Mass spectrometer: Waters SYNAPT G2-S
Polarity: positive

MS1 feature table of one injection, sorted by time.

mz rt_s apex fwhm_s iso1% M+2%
296.099 48 1.0e3 6 - -
242.064 48 8.1e2 7 - -
459.089 49 6.7e3 5 - -
370.073 49 5.1e3 5 - -
112.087 49 4.3e3 7 - -
443.115 49 3.9e3 5 - -
430.197 49 3.8e3 5 - -
171.113 49 3.7e3 5 - -
165.065 49 3.6e3 9 - -
184.060 49 3.5e3 8 - -
240.135 49 3.0e3 5 - -
227.091 49 2.8e3 5 - -
185.129 49 1.8e3 4 - -
199.108 49 1.6e3 8 - -
135.029 49 1.5e3 8 - -
179.081 49 1.5e3 8 - -
184.097 49 1.2e3 5 - -
391.018 49 1.1e3 6 - -
277.069 49 1.0e3 5 - -
387.197 49 9.4e2 5 - -
228.069 49 7.6e2 7 - -
308.080 49 7.1e2 10 - -
297.108 49 5.8e2 8 - -
258.078 49 5.4e2 6 - -
206.047 49 4.6e2 13 - -
261.094 51 7.0e3 4 - -
217.118 51 5.2e3 5 - -
168.113 51 4.5e3 5 - -
227.103 51 3.8e3 12 - -
243.098 51 3.3e3 6 - -
275.160 51 3.1e3 5 - -
253.081 51 2.5e3 7 - -
166.049 51 2.4e3 6 - -
162.056 51 2.4e3 4 - -
189.123 51 2.2e3 9 - -
295.129 51 2.1e3 6 - -
288.119 51 2.1e3 11 - -
168.076 51 1.9e3 4 - -
326.091 51 1.6e3 7 - -
319.097 51 1.5e3 11 - -
204.088 51 1.5e3 10 - -
140.034 51 1.3e3 10 - -
372.128 51 1.1e3 7 - -
227.067 51 1.0e3 7 - -
212.092 51 1.0e3 11 - -
181.097 51 9.6e2 24 - -
348.072 51 8.2e2 7 - -
254.103 51 7.3e2 11 - -
206.139 51 7.1e2 8 - -
163.060 51 6.5e2 9 - -
167.071 52 6.4e3 5 - -
383.095 52 6.2e3 5 - -
326.124 52 5.5e3 4 17 -
256.082 52 5.5e3 6 - -
180.051 52 4.7e3 4 - -
286.159 52 3.8e3 3 - -
264.054 52 3.4e3 7 - -
124.040 52 3.3e3 6 - -
170.045 52 3.3e3 5 - -
138.091 52 3.2e3 3 - -
245.150 52 3.0e3 6 - -
200.037 52 2.1e3 8 - -
218.048 52 1.7e3 6 - -
243.145 52 1.5e3 6 - -
180.113 52 1.2e3 4 - -
152.081 52 1.1e3 6 - -
149.060 52 1.0e3 13 - -
107.049 52 9.3e2 4 - -
275.124 52 7.0e2 7 - -
246.079 52 5.5e2 5 - -
204.032 52 3.9e2 11 - -
156.065 53 6.9e3 4 - -
220.083 53 5.4e3 4 - -
233.113 53 3.7e3 8 - -
284.024 53 2.4e3 8 - -
227.139 53 2.4e3 7 - -
100.076 53 2.1e3 4 - -
354.080 53 2.1e3 4 - -
370.053 53 2.1e3 4 - -
164.057 53 1.9e3 5 - -
223.107 53 1.7e3 6 - -
253.118 53 1.7e3 5 - -
332.097 53 1.6e3 8 - -
472.144 53 1.4e3 3 - -
260.075 53 1.3e3 8 - -
224.104 53 8.1e2 19 - -
308.113 53 7.9e2 4 - -
210.087 53 7.5e2 11 - -
202.071 53 7.3e2 12 - -
374.144 53 6.5e2 4 - -
209.128 53 5.5e2 6 - -
261.145 54 5.3e3 4 - -
122.025 54 3.6e3 10 - -
225.086 54 2.9e3 7 - -
343.162 54 2.7e3 4 - -
226.107 54 2.5e3 4 - -
156.981 54 2.2e3 4 - -
347.156 54 2.1e3 4 - -
197.092 54 1.7e3 5 - -
220.061 54 1.6e3 8 - -
